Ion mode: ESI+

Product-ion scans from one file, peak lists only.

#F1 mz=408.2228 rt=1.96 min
165.8992, 0.20
183.1013, 0.27
201.1125, 1.00
349.0097, 0.24

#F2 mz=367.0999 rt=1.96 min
363.1053, 0.30
364.1089, 0.04
365.1054, 0.41
367.1000, 1.00

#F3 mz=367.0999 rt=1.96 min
61.9762, 0.02
73.9509, 0.02
75.0237, 0.01
166.8780, 0.02
177.0670, 0.02
266.8451, 0.02
367.0999, 1.00

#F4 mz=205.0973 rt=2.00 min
201.1025, 0.01
205.0973, 1.00

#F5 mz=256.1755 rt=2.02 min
256.1755, 1.00

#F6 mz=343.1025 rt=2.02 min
343.1025, 1.00

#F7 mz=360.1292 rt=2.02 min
360.1293, 1.00

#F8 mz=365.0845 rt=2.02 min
365.0845, 1.00

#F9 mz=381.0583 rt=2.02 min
381.0583, 1.00

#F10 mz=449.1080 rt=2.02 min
449.1081, 1.00

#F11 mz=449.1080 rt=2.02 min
287.0553, 1.00

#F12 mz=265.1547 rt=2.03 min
265.1547, 1.00

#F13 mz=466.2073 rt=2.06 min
466.2073, 1.00

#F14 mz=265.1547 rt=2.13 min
265.1546, 1.00

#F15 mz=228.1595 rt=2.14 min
228.1595, 1.00

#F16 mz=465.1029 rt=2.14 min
465.1030, 1.00

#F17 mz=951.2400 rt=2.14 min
951.2402, 1.00

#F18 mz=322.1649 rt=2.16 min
322.1650, 1.00

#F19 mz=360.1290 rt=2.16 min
360.1290, 1.00

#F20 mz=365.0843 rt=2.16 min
365.0844, 1.00

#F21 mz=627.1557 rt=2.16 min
627.1557, 1.00

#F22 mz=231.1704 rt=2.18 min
231.1704, 1.00

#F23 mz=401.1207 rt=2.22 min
401.1208, 1.00

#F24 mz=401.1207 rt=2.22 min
87.1245, 0.04
106.9512, 0.04
281.2799, 0.03
401.1209, 1.00

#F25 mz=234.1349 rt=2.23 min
234.1349, 1.00

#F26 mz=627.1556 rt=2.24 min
627.1556, 1.00

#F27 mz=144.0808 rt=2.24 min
144.0808, 1.00

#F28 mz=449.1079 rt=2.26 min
449.1080, 1.00

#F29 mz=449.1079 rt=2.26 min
287.0554, 1.00
449.1086, 0.04

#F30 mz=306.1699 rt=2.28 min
304.1754, 0.01
306.1698, 1.00

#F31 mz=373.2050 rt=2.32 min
373.2051, 1.00

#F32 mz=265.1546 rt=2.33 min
265.1547, 1.00

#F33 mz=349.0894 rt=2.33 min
345.0948, 0.06
349.0894, 1.00

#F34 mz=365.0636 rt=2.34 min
365.0635, 1.00

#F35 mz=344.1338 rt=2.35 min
344.1338, 1.00

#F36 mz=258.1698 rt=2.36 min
258.1693, 1.00

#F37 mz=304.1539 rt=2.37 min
304.1531, 1.00

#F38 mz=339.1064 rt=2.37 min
339.1057, 1.00

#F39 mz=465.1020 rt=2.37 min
465.1014, 1.00

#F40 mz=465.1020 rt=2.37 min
303.0500, 1.00
465.1039, 0.04

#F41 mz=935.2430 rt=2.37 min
935.2419, 1.00

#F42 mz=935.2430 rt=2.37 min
119.0493, 0.06
147.0437, 1.00
291.0859, 0.05
303.0493, 0.89
309.0960, 0.44
465.1014, 0.32

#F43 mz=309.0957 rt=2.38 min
309.0959, 1.00

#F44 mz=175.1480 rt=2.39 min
175.1479, 1.00

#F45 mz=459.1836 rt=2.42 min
459.1835, 1.00

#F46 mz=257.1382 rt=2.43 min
257.1382, 1.00

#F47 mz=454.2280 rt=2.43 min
454.2280, 1.00

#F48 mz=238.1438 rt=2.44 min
238.1437, 1.00

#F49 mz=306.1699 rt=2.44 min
306.1696, 1.00

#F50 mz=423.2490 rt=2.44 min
423.2488, 1.00

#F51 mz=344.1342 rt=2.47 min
343.1359, 0.04
344.1340, 1.00

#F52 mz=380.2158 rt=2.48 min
380.2158, 1.00

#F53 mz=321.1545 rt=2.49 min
320.1485, 0.03
321.1545, 1.00

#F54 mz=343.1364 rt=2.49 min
343.1365, 1.00

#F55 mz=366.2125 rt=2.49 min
366.2125, 1.00

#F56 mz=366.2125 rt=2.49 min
60.3118, 0.35
71.0809, 0.41
71.2391, 0.34
90.2640, 0.43
91.7357, 0.35
96.8353, 1.00
111.4530, 0.46
116.4533, 0.43
159.1021, 0.69
197.7102, 0.39

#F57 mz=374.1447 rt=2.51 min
374.1445, 1.00

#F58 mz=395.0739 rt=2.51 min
395.0737, 1.00

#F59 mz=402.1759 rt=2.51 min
402.1756, 1.00

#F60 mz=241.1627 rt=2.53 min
240.1595, 1.00
241.1626, 0.14
